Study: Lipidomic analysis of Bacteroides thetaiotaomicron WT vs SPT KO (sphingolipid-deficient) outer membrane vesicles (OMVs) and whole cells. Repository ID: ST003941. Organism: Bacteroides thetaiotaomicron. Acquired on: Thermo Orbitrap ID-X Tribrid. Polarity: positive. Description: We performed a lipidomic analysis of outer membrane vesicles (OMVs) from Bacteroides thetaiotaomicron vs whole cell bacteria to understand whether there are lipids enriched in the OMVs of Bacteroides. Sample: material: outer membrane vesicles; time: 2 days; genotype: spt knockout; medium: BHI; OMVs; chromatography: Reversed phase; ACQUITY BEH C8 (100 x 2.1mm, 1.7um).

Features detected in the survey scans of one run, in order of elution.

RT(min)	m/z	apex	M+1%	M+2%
7.93	772.535	9.4e4	-	-
7.94	562.444	2.5e5	43	-
7.94	662.476	1.9e5	42	-
7.94	562.481	1.1e5	41	-
7.94	882.615	8.5e4	55	-
7.94	578.409	7.2e4	-	-
7.94	653.318	5.4e4	-	-
7.95	590.512	1.6e5	43	-
7.95	503.350	1.3e5	49	-
7.95	932.515	1.3e5	48	-
7.95	870.544	9.8e4	50	-
7.95	994.486	8.4e4	37	-
7.95	568.530	5.9e4	-	-
7.95	1008.501	5.6e4	-	-
7.95	848.563	3.8e5	47	13
7.95	864.528	3.2e5	58	17
7.95	566.551	6.3e4	-	-
7.95	622.510	6.0e4	-	-
7.96	1062.925	1.7e5	70	-
7.96	576.496	1.5e5	-	-
7.96	824.398	1.1e5	46	-
7.96	772.033	9.7e4	60	-
7.97	688.423	3.1e5	42	-
7.97	756.410	3.1e5	41	-
7.97	734.428	2.6e5	44	-
7.97	653.485	2.0e5	-	-
7.97	702.954	8.5e4	95	-
7.97	787.479	7.0e4	-	-
7.97	529.466	5.9e4	-	-
7.97	669.450	5.5e4	81	-
7.97	757.502	5.2e4	-	-
7.97	783.024	5.1e4	-	-
7.97	777.507	2.8e5	42	-
7.97	694.440	2.5e5	51	-
7.97	751.480	1.7e5	-	-
7.97	1350.989	1.4e5	63	-
7.97	621.507	1.3e5	-	-
7.97	1071.253	1.2e5	-	-
7.97	800.492	1.1e5	-	-
7.97	1034.238	1.1e5	82	-
